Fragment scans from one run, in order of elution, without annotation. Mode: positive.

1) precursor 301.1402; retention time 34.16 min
#mz|intensity
171.0050|23.1
189.0155|100.0
252.2663|6.5
266.1273|5.7
271.1873|5.7
272.0087|5.9
272.2529|5.9
272.2864|7.6
272.7032|6.2
272.8046|9.1
272.8238|6.2
273.0515|10.6
273.8179|15.7
284.0779|7.4

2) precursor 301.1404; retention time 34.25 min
#mz|intensity
92.1182|2.0
171.0051|25.0
189.0156|100.0
240.0288|2.1
252.2612|2.8
264.1040|3.5
273.8179|20.1
301.1380|2.3

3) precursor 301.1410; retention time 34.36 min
#mz|intensity
121.1414|3.9
171.0055|26.2
184.1107|3.2
188.9796|2.9
189.0160|100.0
207.0264|3.7
246.8737|2.7
252.2570|4.8
252.3183|2.9
264.1045|4.5
266.1992|3.1
273.8187|30.0
284.0793|6.1
292.8152|2.7

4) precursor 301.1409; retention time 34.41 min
#mz|intensity
94.8980|3.9
105.1148|3.9
149.8078|3.9
170.1035|3.8
171.0054|18.6
186.1809|4.0
189.0160|100.0
224.9139|4.1
244.9544|3.7
252.2515|6.8
263.7624|4.1
264.1034|5.7
273.8185|37.9
284.0789|7.6

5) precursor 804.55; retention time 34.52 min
#mz|intensity
273.8181|10.3
413.2654|100.0
414.2689|18.9
454.2914|5.9

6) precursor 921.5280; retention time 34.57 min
#mz|intensity
272.7017|2.5
272.7535|2.3
273.0519|3.5
273.8168|4.9
284.0781|2.6
448.4374|2.8
625.2191|87.2
626.2212|4.8
639.3611|2.2
643.2296|100.0
644.2328|13.8
645.7478|3.7
903.5150|81.0
904.5176|6.3

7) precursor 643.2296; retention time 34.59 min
#mz|intensity
272.7530|3.4
272.7829|3.6
273.0516|5.8
273.1214|3.3
273.8168|7.1
284.0775|5.3
373.1581|2.7
418.3525|2.9
441.2700|2.7
448.4252|5.4
588.1762|2.7
593.1939|3.2
625.2191|100.0
626.2212|10.1

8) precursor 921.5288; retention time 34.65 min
#mz|intensity
273.8174|15.1
284.0761|2.3
448.4278|2.7
466.7013|2.1
625.2195|89.7
626.2235|4.1
643.2300|100.0
644.2331|14.1
645.7424|2.6
740.9763|2.2
817.6334|2.6
903.5152|75.0
904.5170|5.5

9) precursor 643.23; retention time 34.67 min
#mz|intensity
252.2493|2.5
273.8177|21.2
277.1673|2.2
299.0111|2.2
353.7839|2.0
418.3078|2.8
448.3095|2.1
448.4426|5.5
516.6138|2.0
547.7455|3.0
565.1981|3.6
593.1884|3.1
625.2194|100.0
626.2208|9.6

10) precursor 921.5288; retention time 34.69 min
#mz|intensity
273.8176|13.2
625.2194|76.8
626.2231|30.2
643.2299|100.0
644.2331|31.1
645.2300|5.1
645.7452|3.6
817.6121|2.0
903.5153|79.6
904.5179|39.7

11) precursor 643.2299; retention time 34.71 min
#mz|intensity
273.8177|18.6
284.0775|3.2
448.4572|3.9
547.7366|2.2
565.2000|4.3
593.1920|3.7
607.2577|3.2
625.2195|100.0
626.2228|31.5

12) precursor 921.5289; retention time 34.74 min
#mz|intensity
272.7708|2.3
273.0514|3.1
273.8172|4.4
284.0776|2.4
448.4645|2.6
547.7454|2.4
625.2192|89.2
626.2213|4.6
643.2296|100.0
644.2308|11.4
645.7864|3.7
834.4662|2.5
903.5149|75.6
904.5184|7.0

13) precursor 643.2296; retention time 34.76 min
#mz|intensity
264.1039|3.5
266.1151|3.0
273.8177|23.7
284.0785|3.7
315.3325|2.5
348.6629|2.4
380.2801|2.3
448.4697|4.3
547.7288|2.4
565.1963|5.5
593.1902|4.0
607.2526|3.8
625.2191|100.0
626.2228|13.4

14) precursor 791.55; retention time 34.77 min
#mz|intensity
252.2588|4.1
266.1434|3.7
273.8174|28.3
284.0780|4.1
419.2281|2.9
448.4620|6.2
463.2499|8.8
507.2759|100.0
508.2800|24.2
645.7888|6.2
661.3940|3.3
674.5645|3.0
703.4915|6.4
791.5461|31.5

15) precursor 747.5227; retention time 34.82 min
#mz|intensity
272.2905|3.9
272.7666|3.8
272.8868|3.7
272.9642|3.9
273.0509|6.1
273.8170|8.1
284.0783|6.4
419.2250|8.3
448.4506|4.4
463.2497|100.0
464.2547|18.8
645.7716|6.5
659.4634|4.8
747.5187|20.8

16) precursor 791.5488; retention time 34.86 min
#mz|intensity
272.0422|5.5
272.2224|6.3
272.7155|6.1
273.0509|7.2
273.8176|14.5
284.0786|8.1
463.2518|7.4
507.2752|100.0
508.2782|19.8
547.7496|6.0
645.7826|9.5
651.8598|7.7
788.7691|7.1
791.5458|31.1

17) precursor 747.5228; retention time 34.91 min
#mz|intensity
252.2615|3.9
264.1045|3.6
265.9904|3.5
273.8179|26.6
284.0799|5.4
419.2242|6.3
448.4636|6.4
463.2501|100.0
464.2536|18.7
541.2292|3.1
645.7835|5.9
659.4692|4.1
685.8082|3.1
747.5197|25.2

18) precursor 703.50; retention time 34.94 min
#mz|intensity
264.1038|4.1
273.8180|22.3
284.0770|3.9
306.2280|2.5
329.6598|2.6
375.1978|7.3
401.9550|3.0
419.2238|100.0
420.2277|15.7
448.4643|4.9
615.4432|7.3
645.7893|4.0
651.8477|3.2
703.4943|20.6

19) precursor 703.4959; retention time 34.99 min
#mz|intensity
273.8177|22.0
284.0783|3.7
375.1989|8.4
393.2068|3.3
419.2237|100.0
420.2270|14.9
448.4501|4.7
480.1494|2.9
533.9600|2.8
563.0287|2.8
615.4429|7.3
616.4409|3.7
651.8505|3.3
703.4933|24.6

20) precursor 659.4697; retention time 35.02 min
#mz|intensity
183.8097|3.6
202.8503|3.5
252.2461|4.3
273.8177|30.9
284.0782|4.5
375.1979|100.0
376.2009|10.4
448.4393|6.1
571.4164|6.2
605.6243|3.7
606.2248|3.4
645.7538|6.8
651.8624|5.2
659.4679|7.5

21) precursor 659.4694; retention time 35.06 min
#mz|intensity
252.2532|4.0
264.1029|3.0
273.8176|24.9
284.0783|3.8
375.1978|100.0
376.2008|12.5
402.2779|3.1
418.3468|3.3
448.4486|4.1
480.9578|3.0
571.4151|10.6
635.3649|2.9
645.7628|4.5
659.4707|7.5

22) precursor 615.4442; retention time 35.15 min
#mz|intensity
196.9534|4.0
264.1035|6.6
266.0873|4.9
273.8171|41.3
274.0175|4.1
284.0772|7.0
287.1439|5.0
331.1713|100.0
332.1761|15.2
448.4295|6.6
466.4267|3.9
527.3903|5.2
527.8701|4.3
615.4388|8.4

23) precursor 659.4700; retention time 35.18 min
#mz|intensity
252.2482|8.2
272.7484|10.8
272.8096|9.0
272.8441|10.1
272.8709|8.8
272.9485|9.6
273.8171|20.2
284.0770|12.8
375.1973|100.0
376.2004|14.4
448.4412|12.0
454.9350|9.0
645.7561|11.4
659.4641|8.5

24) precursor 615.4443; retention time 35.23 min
#mz|intensity
215.0646|6.4
225.8069|4.6
252.2469|6.1
264.1043|9.6
273.8176|51.2
284.0778|7.4
287.1468|7.2
291.0498|4.8
331.1717|100.0
332.1752|12.6
448.4362|7.7
478.4698|5.4
487.6978|4.6
502.4062|5.0

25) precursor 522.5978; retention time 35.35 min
#mz|intensity
252.2547|5.2
266.0561|4.1
270.3149|79.6
271.3185|15.5
273.8174|37.5
284.0784|6.9
296.1218|4.6
298.3461|100.0
299.3501|15.0
311.2938|5.8
419.3020|4.1
448.4487|8.5
463.3017|18.1
505.4082|20.9

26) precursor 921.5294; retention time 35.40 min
#mz|intensity
273.8168|13.4
284.0774|2.9
448.4430|2.8
625.2186|85.5
626.2224|4.3
643.2291|100.0
644.2324|15.1
645.7570|3.8
903.5140|79.9
904.5170|6.1

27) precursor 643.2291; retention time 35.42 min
#mz|intensity
179.9903|2.4
252.2502|2.6
253.0188|2.5
264.1034|2.6
266.2589|2.6
273.8172|22.5
284.0774|3.1
397.2750|2.9
448.4478|5.0
490.2710|2.3
565.1968|4.9
593.1929|3.8
625.2184|100.0
626.2225|11.2

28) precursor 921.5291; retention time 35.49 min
#mz|intensity
252.2456|2.6
264.1027|2.4
273.8176|14.5
284.0779|3.2
448.4363|2.3
625.2186|96.3
626.2201|5.6
643.2289|100.0
644.2322|15.7
645.7474|4.3
842.0227|2.1
903.5134|92.4
904.5160|7.2

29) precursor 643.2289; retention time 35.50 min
#mz|intensity
252.2430|3.2
271.8166|2.8
272.7300|4.2
272.9140|3.5
273.0526|5.2
273.2255|3.5
273.8173|8.3
284.0764|5.8
302.2321|2.9
448.4382|4.8
522.6090|2.8
565.2010|3.1
625.2184|100.0
626.2222|11.6

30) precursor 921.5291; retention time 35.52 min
#mz|intensity
273.8172|11.4
284.0766|2.5
625.2187|83.9
626.2218|28.0
643.2291|100.0
644.2322|30.3
645.2266|4.2
645.7673|2.0
903.5140|78.9
904.5168|45.4

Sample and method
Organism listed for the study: Bacteria
Mass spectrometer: LTQ Orbitrap
Run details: strain: isolate KP043; material: fermentation extract (cells and resin, ethyl acetate); method: LTQ Orbitrap positive mode; medium: ISP-2 broth with sea salt
Dataset: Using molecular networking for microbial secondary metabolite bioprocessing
